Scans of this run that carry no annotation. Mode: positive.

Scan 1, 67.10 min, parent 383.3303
# peak_mz;I
107.1194;35
123.0505;25
135.1618;63
149.1930;37
157.1615;100
157.8740;17
171.2153;16
177.1598;58
297.2960;42
325.3134;20
327.2227;63
347.3467;17
364.6532;58
366.4195;73

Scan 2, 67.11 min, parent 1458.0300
# peak_mz;I
577.6295;29
605.0420;36
849.7007;32
851.9343;60
852.8507;45
853.8519;100
864.8159;27
865.7905;31
878.9182;28
879.8452;49
880.7181;42
881.7164;62
1176.1448;26
1439.9883;45

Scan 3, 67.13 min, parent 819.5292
# peak_mz;I
184.1444;13
185.1112;3
322.2023;14
445.6721;61
463.6654;100
634.0031;2
634.9373;15
759.2489;3
760.3619;2
761.7849;2
801.0449;10
802.0322;18
802.7976;17

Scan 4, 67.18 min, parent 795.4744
# peak_mz;I
340.1367;12
421.4992;100
521.7741;3
627.6611;3
654.8118;4
669.7878;8
711.7000;4
735.7384;5
737.9978;3
738.8328;5
739.8727;29
777.1776;23
778.0118;38
778.7168;20

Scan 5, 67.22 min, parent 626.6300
# peak_mz;I
240.1131;21
241.1209;11
282.2793;5
283.2823;7
300.2899;7
301.2931;10
302.2960;5
368.3889;44
369.3920;100
370.3954;63
385.2635;7
590.6144;5
608.6234;19
626.6296;78

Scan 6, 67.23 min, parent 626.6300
# peak_mz;I
231.2850;10
240.2159;8
242.2608;11
371.1137;33
385.4143;48
589.7628;3
590.8176;4
595.5880;3
607.8483;100
608.8350;78

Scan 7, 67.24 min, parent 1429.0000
# peak_mz;I
550.7123;13
576.7288;15
577.7025;26
578.8101;33
824.7970;23
825.7527;32
850.7822;50
851.7172;82
852.8403;100
853.7856;58
854.7545;30
878.8260;47
879.8442;32
1411.4545;28

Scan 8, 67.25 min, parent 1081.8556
# peak_mz;I
470.4552;38
471.5304;14
494.5167;24
519.5930;24
520.6102;29
522.5563;72
523.5999;42
603.7844;18
604.8259;24
781.7783;26
1049.1477;60
1050.2396;100
1063.2617;18
1064.2233;58

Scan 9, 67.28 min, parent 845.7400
# peak_mz;I
184.1770;100
184.9901;14
186.2360;2
551.7584;3
589.7582;10
659.9933;5
660.8986;65
705.0070;24
786.0250;3
827.9397;29

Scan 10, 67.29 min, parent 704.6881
# peak_mz;I
184.1309;9
364.3802;4
365.3350;5
563.8470;2
579.6086;2
644.9165;3
668.8822;4
686.2104;15
686.9197;100
687.8636;5

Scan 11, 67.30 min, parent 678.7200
# peak_mz;I
620.9424;4
642.8404;3
660.8982;100
661.9089;24

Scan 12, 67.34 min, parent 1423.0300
# peak_mz;I
573.7538;47
574.7565;48
575.9219;33
576.9211;16
821.7172;24
822.8566;20
827.6986;15
847.7844;100
848.8236;82
849.8169;86
850.8472;93
873.8802;35
875.7886;53
1406.1172;26

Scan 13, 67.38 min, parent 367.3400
# peak_mz;I
131.1087;17
133.1161;66
135.1104;12
147.1925;94
149.1416;19
159.1767;100
173.2240;56
175.2282;17
199.2537;32
219.2709;86
243.3073;14

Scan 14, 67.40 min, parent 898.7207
# peak_mz;I
184.1560;100
603.7328;6
604.7667;6
615.8274;19
616.6852;31
634.8408;5
644.8176;5
713.9381;19
839.0916;7
840.4177;6
841.0549;6
880.1454;24
881.1896;33
882.0060;10

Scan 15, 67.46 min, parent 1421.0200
# peak_mz;I
624.6857;46
689.0496;39
845.6958;32
848.0942;41
849.8618;49
899.9351;36
1019.0437;34
1066.1375;37
1170.6212;58
1336.4781;60
1338.7363;37
1384.7296;30
1396.9897;58
1402.9438;100

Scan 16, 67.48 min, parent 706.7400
# peak_mz;I
184.1439;27
564.7826;3
565.7097;5
579.6409;3
580.6818;4
646.9342;7
648.8563;4
649.9468;3
662.0208;3
670.9824;6
671.9695;4
687.9860;15
688.9290;100
689.8595;31

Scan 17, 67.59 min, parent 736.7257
# peak_mz;I
467.5709;96
468.4198;7
493.6010;44
494.6719;11
495.6722;28
521.6210;22
547.7611;10
660.9056;13
676.7942;7
678.8494;18
700.9775;8
701.8517;80
718.9109;64
719.8829;100

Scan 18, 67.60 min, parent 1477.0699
# peak_mz;I
601.8308;32
602.7942;47
855.7242;44
872.7633;43
873.7965;100
874.7141;46
875.8086;93
876.8104;73
877.8199;43
881.6183;47
899.8057;51
900.8142;50
901.7811;81
902.8052;49

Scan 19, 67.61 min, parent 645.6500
# peak_mz;I
365.4318;8
379.4571;8
491.6732;11
505.6622;13
519.6631;14
533.7278;8
547.7423;9
561.7100;12
575.7531;9
587.7627;6
589.7724;8
609.8344;11
626.8572;5
627.8396;100

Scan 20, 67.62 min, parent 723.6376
# peak_mz;I
423.5010;70
451.5381;36
479.5718;27
481.6548;55
507.6662;26
509.6752;30
523.6633;25
605.7829;75
667.0331;21
668.9204;20
681.7518;71
705.9633;57
706.9370;100
707.9240;56

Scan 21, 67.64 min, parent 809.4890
# peak_mz;I
340.1378;54
416.8231;9
418.7947;3
436.3924;8
452.7698;2
684.9526;4
685.9840;3
749.6595;6
750.8967;8
753.9097;3
790.0836;4
791.2516;12
792.4897;100
793.1580;3

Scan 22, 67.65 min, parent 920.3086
# peak_mz;I
149.0448;60
167.0553;23
209.0112;5
221.0840;100
225.0427;96
227.0217;6
239.0945;66
281.0510;29
285.0097;5
295.1029;24
299.0615;54
355.0693;13
359.0283;5
369.1214;9

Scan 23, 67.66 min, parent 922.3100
# peak_mz;I
149.0447;71
167.0552;27
184.0730;33
221.0839;92
222.0842;21
223.0799;16
225.0426;100
226.0426;22
227.0381;19
239.0944;61
281.0508;24
295.1024;21
299.0611;45
552.6068;48

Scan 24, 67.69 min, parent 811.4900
# peak_mz;I
340.2317;13
341.2660;7
342.1774;13
415.9759;2
417.6862;45
418.6546;33
419.6649;37
437.6960;100
751.9036;9
752.9452;8
754.9901;2
792.7726;4
794.0374;33
794.7809;39

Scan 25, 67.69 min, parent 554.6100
# peak_mz;I
296.3314;27
297.3348;35
298.3381;4
300.3260;3
301.3295;4
535.6010;19
536.6044;5
554.6144;100

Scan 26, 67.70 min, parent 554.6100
# peak_mz;I
535.9891;100
536.9477;8

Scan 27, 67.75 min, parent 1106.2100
# peak_mz;I
296.3312;4
297.3346;2
552.6074;50
553.6108;100
554.6140;52

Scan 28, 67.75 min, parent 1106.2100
# peak_mz;I
552.8604;52
553.7974;100
554.7521;51

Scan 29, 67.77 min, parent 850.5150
# peak_mz;I
419.4445;8
475.4739;9
538.8804;9
577.6763;100
606.8519;8
683.7913;8
791.8792;24
793.0034;63
793.9344;14
795.7635;71
808.9052;9
833.1588;26
833.9967;40
835.0138;16

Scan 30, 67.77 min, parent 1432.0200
# peak_mz;I
577.8781;11
780.7925;12
821.9246;11
853.1173;47
853.9565;100
855.0135;42
889.1553;13
980.4111;11
1116.4813;12
1311.5070;11
1385.7860;11
1409.2701;25
1413.1320;17
1413.7450;17

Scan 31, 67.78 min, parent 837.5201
# peak_mz;I
524.8259;4
552.8892;7
578.7746;4
654.9316;4
725.8483;5
777.9546;12
778.8939;100
779.9354;6
780.9293;4
781.8739;63
793.8767;10
794.9541;22
819.0276;9
820.0181;29

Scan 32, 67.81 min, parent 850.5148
# peak_mz;I
467.5313;12
547.9499;12
568.4608;12
576.0986;33
576.7599;100
577.6912;11
790.9877;11
791.9570;32
794.9050;11
801.0374;11
807.9380;28
808.5652;13
832.8055;69
833.9797;23

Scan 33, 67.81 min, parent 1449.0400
# peak_mz;I
827.7059;33
848.8879;28
855.8226;31
871.8521;48
872.7734;52
873.8275;100
874.7993;56
875.8228;48
876.7223;61
881.7561;28
882.8821;33
899.9417;35
900.7366;25
1430.7406;55

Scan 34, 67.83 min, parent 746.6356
# peak_mz;I
184.0946;12
552.8103;100
553.7524;3
605.7570;29
727.9099;3
728.9529;10
729.8833;2

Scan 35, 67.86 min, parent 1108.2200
# peak_mz;I
202.0972;5
230.1148;5
297.3328;6
323.1158;5
402.0874;6
423.8469;5
552.6121;9
553.6113;60
554.6132;100
555.6173;64
556.6183;13
598.6828;5
653.7754;5
1042.3230;5

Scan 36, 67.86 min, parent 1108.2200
# peak_mz;I
552.8180;16
553.8479;68
554.8162;100
555.7930;65
556.7987;18

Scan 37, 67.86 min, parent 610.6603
# peak_mz;I
149.0443;16
221.0840;25
239.0942;18
281.0509;13
285.0090;34
299.0615;27
300.3293;8
301.3292;9
355.0695;100
356.0679;18
400.9840;8
415.0359;10
418.9925;8
552.6067;11

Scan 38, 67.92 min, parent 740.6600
# peak_mz;I
493.7228;7
494.7343;28
495.6728;31
496.6779;17
497.6626;20
522.7011;20
523.6885;34
550.7426;18
551.7214;37
577.8099;11
578.7593;40
579.7637;100
723.0531;20
723.9423;39

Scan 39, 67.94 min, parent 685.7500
# peak_mz;I
132.1383;18
133.1416;7
552.6093;4
553.6110;40
554.6143;100

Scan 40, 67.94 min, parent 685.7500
# peak_mz;I
430.2217;3
552.8779;12
553.8416;65
554.8112;100
555.5165;6
667.9290;3

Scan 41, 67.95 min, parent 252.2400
# peak_mz;I
138.1820;22
153.1833;29
180.2285;100
180.9287;9

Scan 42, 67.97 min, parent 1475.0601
# peak_mz;I
575.6855;9
576.7758;20
603.7516;22
604.8696;15
853.7152;56
854.6465;16
871.6180;51
872.7777;69
873.7615;17
881.8578;58
882.8638;24
899.8372;100
900.8145;50
901.6891;12

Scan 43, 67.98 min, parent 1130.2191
# peak_mz;I
501.7124;3
526.7402;3
527.7372;6
543.5559;2
552.8296;90
553.7932;8
554.6603;9
555.6708;4
569.5983;2
576.8792;5
577.8901;9
578.8339;100
606.8312;2
1112.2723;4

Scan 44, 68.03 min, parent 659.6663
# peak_mz;I
281.3428;7
295.3447;7
309.3489;8
463.6547;7
477.7003;7
519.6987;7
533.7657;8
575.7053;8
589.8227;7
601.7751;9
603.8449;9
613.9228;7
623.9222;12
641.9095;100

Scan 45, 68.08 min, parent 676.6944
# peak_mz;I
293.3455;10
364.4076;3
616.8382;5
618.8740;3
620.8173;5
640.9662;5
641.9288;13
644.8904;8
645.8565;4
646.9460;7
648.9224;7
657.9222;40
658.8627;100
659.8574;68

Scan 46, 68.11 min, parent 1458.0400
# peak_mz;I
601.5931;18
604.8618;23
852.9432;58
853.8387;100
855.7390;27
865.7898;23
878.8071;17
879.9214;36
880.8724;56
881.7344;33
882.8717;21
1382.1901;22
1426.5171;30
1439.7307;36

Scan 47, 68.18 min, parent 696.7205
# peak_mz;I
427.6561;14
565.9476;8
579.7006;9
589.8168;9
608.8890;7
631.8732;9
633.9184;13
636.5981;8
638.8439;10
653.7194;7
661.9917;17
677.9331;23
678.9722;100
679.9644;31

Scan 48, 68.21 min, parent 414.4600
# peak_mz;I
301.3775;4
336.9112;3
359.2287;100
381.7576;4
397.4048;3

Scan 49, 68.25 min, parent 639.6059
# peak_mz;I
173.1449;10
201.2094;48
231.2046;16
240.3004;12
242.2598;23
351.3360;5
399.4591;100
426.6642;8
519.6022;7
535.5917;9
609.6751;7
620.9039;21
621.9106;39
622.8561;16

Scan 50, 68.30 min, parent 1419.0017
# peak_mz;I
630.6379;31
781.9435;32
828.8134;52
843.7401;60
844.7343;67
854.1509;41
854.8298;77
859.0452;37
871.8154;71
872.7358;100
991.2749;33
1347.6362;38
1358.6337;33
1401.5621;55

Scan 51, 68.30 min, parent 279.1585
# peak_mz;I
149.1224;17
205.1104;100
205.8178;11

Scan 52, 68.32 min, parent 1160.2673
# peak_mz;I
282.3168;4
296.3308;28
300.3258;35
352.3935;6
356.3882;14
534.5973;5
552.6074;98
590.6613;5
608.6695;100

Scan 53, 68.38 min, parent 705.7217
# peak_mz;I
184.0617;11
574.8284;5
579.4525;5
644.7269;5
645.8447;8
647.8002;6
658.8193;5
669.9213;13
670.9756;4
672.9504;8
673.9843;7
686.9109;32
687.8644;100
688.8198;13

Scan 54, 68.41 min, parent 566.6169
# peak_mz;I
536.8132;8
547.8295;10
548.8284;100
549.7463;20

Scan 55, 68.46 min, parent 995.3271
# peak_mz;I
207.1413;25
221.2677;65
281.2584;41
282.1943;34
283.2452;23
295.2446;81
296.2861;36
297.3332;22
369.2605;96
370.3239;67
371.3412;48
658.9066;34
978.3132;75
979.1827;100

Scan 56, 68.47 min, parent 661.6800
# peak_mz;I
293.3311;3
577.7885;5
585.9536;3
587.9573;3
601.8474;5
603.8456;6
604.9752;3
605.8036;6
619.9476;6
625.9189;19
629.8811;3
643.0636;13
643.9167;100
644.9114;5

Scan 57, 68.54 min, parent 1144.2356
# peak_mz;I
540.6256;73
541.6585;68
552.8517;45
555.5560;12
557.6497;32
566.8174;14
569.7254;31
585.7228;23
592.9164;100
891.9103;35
1084.4884;18
1112.3705;13
1126.4082;48
1127.3726;13

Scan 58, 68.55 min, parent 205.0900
# peak_mz;I
95.1174;8
104.1404;17
129.1481;10
139.0972;5
149.1404;89
163.1784;100
164.9448;18
175.1290;17
177.1623;4
190.1473;9

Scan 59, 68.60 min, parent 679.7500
# peak_mz;I
409.6525;4
592.8830;100
593.7828;3
594.9014;13
596.0069;7
644.9448;15
661.0802;29
661.9623;55
662.8701;52

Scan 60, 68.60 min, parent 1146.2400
# peak_mz;I
529.6721;5
542.5731;4
552.8332;14
561.6271;28
585.7567;10
594.7957;32
608.9320;6
613.5766;4
906.1460;4
1074.2583;12
1097.2274;5
1114.2947;100
1128.2245;8
1129.1143;6

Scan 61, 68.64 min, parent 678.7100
# peak_mz;I
395.6727;3
422.7483;4
437.7575;3
465.7317;3
493.6797;3
594.9351;14
604.9337;3
618.8925;4
620.8241;6
626.0029;4
643.9342;24
660.0261;10
660.9778;86
661.8933;100

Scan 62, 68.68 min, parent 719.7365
# peak_mz;I
184.1215;8
525.9219;11
578.7760;66
658.9955;6
659.9556;11
660.8832;14
661.9657;12
662.9401;15
663.8938;11
683.9396;13
685.9233;6
700.9701;35
701.9774;100
702.9506;28

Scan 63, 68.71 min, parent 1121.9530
# peak_mz;I
95.0855;4
279.2681;8
339.2903;9
348.3590;5
360.3640;5
388.3936;100
391.4056;12
398.1442;3
431.4360;7
463.4632;14
529.4140;11
704.2924;3
726.2702;4
797.1588;4

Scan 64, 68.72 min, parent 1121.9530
# peak_mz;I
489.6515;4
529.6225;5
561.6790;39
702.8004;3
882.0251;4
1050.2687;11
1073.2761;4
1090.3043;100
1104.3589;2

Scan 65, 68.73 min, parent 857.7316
# peak_mz;I
184.1387;26
592.6309;7
601.8002;7
717.0101;16
726.0521;5
772.9893;6
784.0430;5
797.9222;15
800.0310;10
801.8049;28
822.2402;6
839.2050;16
840.1171;100
841.0925;14

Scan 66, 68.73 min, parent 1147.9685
# peak_mz;I
95.0854;5
97.0640;3
339.2893;7
388.3936;100
391.4043;12
431.4373;10
463.3327;3
463.4606;10
529.4106;7
604.3336;3
737.2274;3
1055.9716;3
1066.4702;4
1080.0981;3

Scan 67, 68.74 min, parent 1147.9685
# peak_mz;I
489.5476;3
512.5187;2
529.5095;5
561.5804;27
587.7634;10
728.8641;3
881.9679;3
1076.3066;10
1099.2690;6
1116.2413;100
1117.1378;2

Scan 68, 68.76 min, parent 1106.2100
# peak_mz;I
296.3321;4
297.3347;2
552.6069;52
553.6106;100
554.6136;53

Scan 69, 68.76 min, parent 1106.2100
# peak_mz;I
552.8865;49
553.8694;100
554.8501;52

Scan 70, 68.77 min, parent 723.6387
# peak_mz;I
578.8464;23
596.7241;18
599.7372;27
606.9094;13
625.7500;33
662.9565;15
663.8558;22
667.6163;15
679.8253;17
680.7109;12
687.9888;18
704.8749;66
705.8585;100
706.9338;40

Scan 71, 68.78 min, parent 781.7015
# peak_mz;I
390.4742;14
391.4379;14
471.6649;8
553.0238;8
650.9843;29
669.8303;7
721.8608;7
722.7566;27
723.9420;11
725.8749;100
746.9135;34
763.0073;12
764.0311;56
764.8545;15

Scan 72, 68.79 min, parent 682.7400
# peak_mz;I
383.4731;12
551.8777;2
629.9477;2
646.8657;12
647.8826;21
664.9073;100
665.7906;42

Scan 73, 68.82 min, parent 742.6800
# peak_mz;I
495.6625;31
496.6527;100
498.3264;8
523.7199;15
524.7020;55
525.7256;85
551.8611;4
552.7561;17
553.7411;29
601.8401;7
683.8057;4
723.9813;12
724.9575;12

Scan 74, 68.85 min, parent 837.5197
# peak_mz;I
340.1786;63
347.4137;8
389.6601;4
446.2509;13
461.7984;4
464.2393;22
777.8348;12
778.8865;36
780.9797;10
781.9369;14
818.0271;3
819.1793;14
820.4967;100
821.3630;3

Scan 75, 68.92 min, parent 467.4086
# peak_mz;I
109.1366;68
123.1364;29
125.1373;8
137.1414;43
156.0054;7
184.1108;8
211.2681;100
212.0720;9
405.6666;6
409.1321;17
423.4818;7
425.0417;5
448.6944;29
450.5345;14

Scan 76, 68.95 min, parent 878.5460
# peak_mz;I
521.6177;18
595.6378;61
596.7502;22
597.7695;78
598.7624;58
599.7540;21
600.7766;23
604.7142;100
609.7867;16
637.8351;15
819.9916;17
860.0442;90
861.1012;99
862.0034;17

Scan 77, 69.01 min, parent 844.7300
# peak_mz;I
545.7115;15
546.7141;18
547.6882;22
548.6937;19
549.7181;22
572.7003;15
573.7113;37
574.7235;53
575.7269;66
603.7548;13
659.8613;40
809.9565;14
827.0729;25
827.9937;100

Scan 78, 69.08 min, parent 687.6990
# peak_mz;I
477.7221;9
491.7090;9
505.6970;10
519.7000;12
533.7332;9
547.7535;9
561.8156;10
589.7444;9
603.9033;9
617.8334;6
631.8964;7
651.8809;10
668.9619;6
669.9431;100

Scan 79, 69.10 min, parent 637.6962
# peak_mz;I
169.9280;2
180.0496;3
191.9386;3
230.2715;2
258.0097;2
259.2056;4
274.1052;3
300.3258;7
301.3287;6
329.3606;4
374.0030;3
591.6254;22
614.2687;2
637.7032;100

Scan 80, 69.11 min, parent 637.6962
# peak_mz;I
259.3140;30
562.8281;9
573.9045;8
579.6570;6
581.6664;15
591.0186;7
591.8132;100
595.8304;7
602.8151;16
605.8509;11
618.9258;13
619.8212;67
620.8451;82
629.5931;6

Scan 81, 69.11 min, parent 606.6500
# peak_mz;I
285.1097;57
587.8909;25
588.8575;100
589.8469;33

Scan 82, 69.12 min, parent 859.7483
# peak_mz;I
105.0332;2
114.8368;2
125.0003;3
166.0781;2
179.2005;3
184.0731;100
185.0754;5
378.1070;2
715.2562;2

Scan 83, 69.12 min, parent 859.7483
# peak_mz;I
184.1859;24
577.8073;8
603.7452;11
631.7305;8
675.0048;35
719.0320;33
772.1512;9
800.0809;31
801.9658;18
814.0450;9
828.2266;10
841.2314;35
842.1542;100
843.1011;50

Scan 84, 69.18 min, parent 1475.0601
# peak_mz;I
575.6913;15
603.9252;10
604.9045;8
853.7327;59
854.7693;38
871.7455;87
872.7123;65
881.8864;37
882.8042;27
899.7417;100
900.8215;65
1425.4596;18
1457.6844;11
1475.0442;13

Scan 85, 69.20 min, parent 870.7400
# peak_mz;I
547.7324;27
548.7239;28
549.7031;28
550.7131;20
551.7046;20
573.7506;16
574.7350;14
575.7463;15
599.7587;25
600.8059;17
601.7616;20
836.0223;10
853.1169;23
854.0129;100

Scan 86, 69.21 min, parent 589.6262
# peak_mz;I
137.1720;5
151.1893;7
193.1969;9
267.3328;5
295.3555;5
337.4139;5
477.6884;13
491.6779;8
505.6858;14
519.6718;11
533.7115;7
570.8397;5
571.7835;100
572.7157;7

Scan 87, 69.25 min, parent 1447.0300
# peak_mz;I
575.6846;9
825.8336;16
843.8429;27
844.7579;20
853.7302;74
854.8467;50
860.9982;9
871.7296;100
872.8239;74
879.7816;12
881.8625;15
899.8854;17
1428.6326;15
1429.5542;12

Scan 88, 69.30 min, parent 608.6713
# peak_mz;I
552.6296;4
589.9206;8
590.9270;66
591.8368;100

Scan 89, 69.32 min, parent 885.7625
# peak_mz;I
537.7490;7
538.7824;11
551.7587;6
552.7805;9
565.7810;10
566.7679;15
684.8441;6
698.8795;4
826.0099;20
840.2512;9
850.1238;11
867.1493;31
868.1528;100
869.0807;14

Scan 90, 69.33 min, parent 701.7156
# peak_mz;I
323.3764;7
393.4855;7
477.6843;8
491.7100;8
519.7935;8
533.6552;7
561.8862;7
575.8296;7
643.8676;9
645.9536;7
655.8388;6
665.9322;11
683.1679;13
683.9550;100

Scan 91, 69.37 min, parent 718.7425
# peak_mz;I
184.1426;4
524.7990;3
577.7001;32
658.9091;3
660.9187;2
661.9034;3
662.9358;5
683.0476;3
683.9594;9
686.0886;2
686.9785;3
699.9862;8
701.0128;24
701.9778;100

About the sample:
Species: Homo sapiens
Mass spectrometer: LTQ Orbitrap Velos
This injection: method: lipidomics LC-MS/MS positive mode, HSS T3 column, LTQ Orbitrap Velos; material: primary human airway epithelial cells; time: 0 h; treatment: icMERS-CoV infection
Title: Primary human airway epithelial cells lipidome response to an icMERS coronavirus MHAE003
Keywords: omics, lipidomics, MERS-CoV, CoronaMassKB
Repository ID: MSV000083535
